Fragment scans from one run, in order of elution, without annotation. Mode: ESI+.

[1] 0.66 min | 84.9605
strong (>30%): 84.961

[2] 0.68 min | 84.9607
strong (>30%): 84.960
medium (5-30%): 85.069

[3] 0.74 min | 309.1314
strong (>30%): 309.131
medium (5-30%): 210.995 113.132 144.998 263.234 96.043 107.070 79.055 208.886 307.183 234.882 251.169 301.154
weak (<5%): 125.135 133.132 151.100 227.205 249.104 273.141 213.166 95.082 123.117 149.057 245.968 115.111 189.047 273.211 105.071 307.219 193.189 183.921 291.239

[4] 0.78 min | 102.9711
strong (>30%): 84.961
medium (5-30%): 102.970 84.938 75.026
weak (<5%): 92.934

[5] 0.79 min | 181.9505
strong (>30%): 181.951 159.968 131.972 113.961
medium (5-30%): 141.962 163.947 115.979 139.080 135.954 90.947 93.068 121.064 102.975 163.026 95.086 106.941 106.997 140.045 177.962 111.971 95.051 119.062 150.138 155.070 177.985 84.963 89.055 165.054 125.000

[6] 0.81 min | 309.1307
strong (>30%): 309.133
medium (5-30%): 143.175 247.241 81.066 135.087 161.136 307.167 129.049 222.152 95.089 268.094 246.193 165.173 89.060 124.071 270.000 213.045 125.095 200.175 265.249 307.215 247.047 129.090 259.077 84.095 271.855 105.072 151.092 172.953
weak (<5%): 263.240 177.041 196.957 215.196 157.121 189.034 237.879

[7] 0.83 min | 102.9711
strong (>30%): 84.962
medium (5-30%): 102.969 85.028

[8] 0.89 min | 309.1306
strong (>30%): 309.131
medium (5-30%): 105.069 131.071 199.094 233.060 207.109 259.899 307.236 81.072 179.141 267.009 85.102 87.045 265.254 265.872 183.981 307.259 268.221 164.978 307.067 234.062
weak (<5%): 96.132

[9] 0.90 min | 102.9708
strong (>30%): 84.961 102.971

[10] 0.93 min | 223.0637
strong (>30%): 223.063 209.011
medium (5-30%): 93.071 149.014 114.965 77.942 121.030 90.948 120.088 160.987 194.010 97.103 173.130 177.008 204.925 195.122 203.022 205.063 135.046 141.959 181.016 202.870 177.054 218.964 94.950

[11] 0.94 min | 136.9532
strong (>30%): 136.953
medium (5-30%): 125.036 108.956 74.958 93.070 95.087 126.045 119.084 128.050 106.942 117.948 119.050

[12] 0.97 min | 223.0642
strong (>30%): 133.089 109.095 113.036 201.939 97.027 155.974 196.022 160.083 207.223 135.045 89.062 182.939 206.125 204.138 131.056 167.107 181.012 207.778 121.029 205.104 138.104 176.984 171.035
medium (5-30%): 215.986 195.122

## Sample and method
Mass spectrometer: maXis
Run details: method: RP C18 LC-MS/MS positive, maXis qTOF; run type: blank
Study: AMG 500 antibiotics 09222016
Repository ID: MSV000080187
